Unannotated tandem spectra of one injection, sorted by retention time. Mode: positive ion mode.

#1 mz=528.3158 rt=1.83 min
86.0988	2
104.1087	11
161.0177	1
184.0750	2
236.9810	1
240.0986	1
313.2761	1
316.9516	1
321.2114	1
339.2851	2
356.2930	1
387.2916	11
419.1911	2
425.2624	3
427.0119	1
431.1816	1
445.2040	1
449.1959	1
457.2023	2
469.2889	28
478.3293	5
487.2130	1
498.7901	4
504.2737	2
504.3445	3
510.3023	5
526.6561	1
528.3215	100

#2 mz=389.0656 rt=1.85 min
116.9681	35
134.9791	4
152.9890	2
195.0361	100
371.0540	17
389.0667	5

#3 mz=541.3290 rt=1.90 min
60.0887	1
86.0985	1
104.1085	10
124.9974	1
136.9318	1
166.0676	1
181.0248	1
184.0732	9
192.9662	1
240.0975	2
316.9574	1
321.2105	6
339.2905	2
347.1977	1
358.0205	1
360.9706	1
401.1879	1
445.2123	2
445.2537	1
457.2072	6
475.2150	2
500.1936	2
501.2284	1
504.2832	4
504.3447	16
511.7949	4
539.6239	2
541.3306	100

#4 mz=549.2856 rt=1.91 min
59.0644	19
59.0883	1
125.0036	1
184.0738	13
185.0756	2
228.9986	2
435.1697	2
489.2424	1
490.2419	4
491.2340	1
493.2182	1
505.3446	1
522.3746	1
531.2913	1
531.3602	1
547.5417	1
549.2868	100

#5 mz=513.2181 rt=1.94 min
232.9833	10
250.9854	9
319.1932	5
393.1784	3
457.1520	100
513.2216	63

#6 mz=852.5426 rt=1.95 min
104.1064	2
104.1174	1
492.2685	7
504.3458	2
508.7547	6
544.3329	9
548.3261	4
557.1500	4
560.2911	9
560.3174	3
616.1761	8
658.2287	27
712.4138	6
792.3817	4
852.5367	100

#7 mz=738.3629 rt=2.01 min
104.1066	3
485.2643	19
544.3359	100
616.1766	3
738.3664	17

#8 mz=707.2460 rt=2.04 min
217.0198	7
324.9075	3
427.0110	29
457.1508	100
513.2148	57
513.3611	3
707.2477	87

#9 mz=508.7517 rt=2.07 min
104.1097	100
124.9980	39
183.0397	16
184.0679	16

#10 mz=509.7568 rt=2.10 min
60.0839	2
86.1038	4
101.1133	4
104.1096	33
104.1212	5
105.1124	8
124.9984	11
184.0735	100
185.0788	7
258.1111	9
327.2881	4
492.3419	65
507.7638	5

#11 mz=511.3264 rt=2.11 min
86.0982	5
104.1082	25
105.1115	7
124.9999	7
166.0628	2
184.0738	100
185.0767	30
258.1107	2
328.2940	6
434.2762	3
493.3502	45
509.7449	5

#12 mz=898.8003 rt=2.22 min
263.2372	1
337.2784	1
546.3570	1
575.4921	1
599.5049	21
600.5084	2
601.5198	40
603.5316	2
616.5270	1
881.7583	11
895.9420	1
898.7896	100

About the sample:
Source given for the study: Homo sapiens/Rattus norvegicus
Run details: method: QTOF positive mode
Data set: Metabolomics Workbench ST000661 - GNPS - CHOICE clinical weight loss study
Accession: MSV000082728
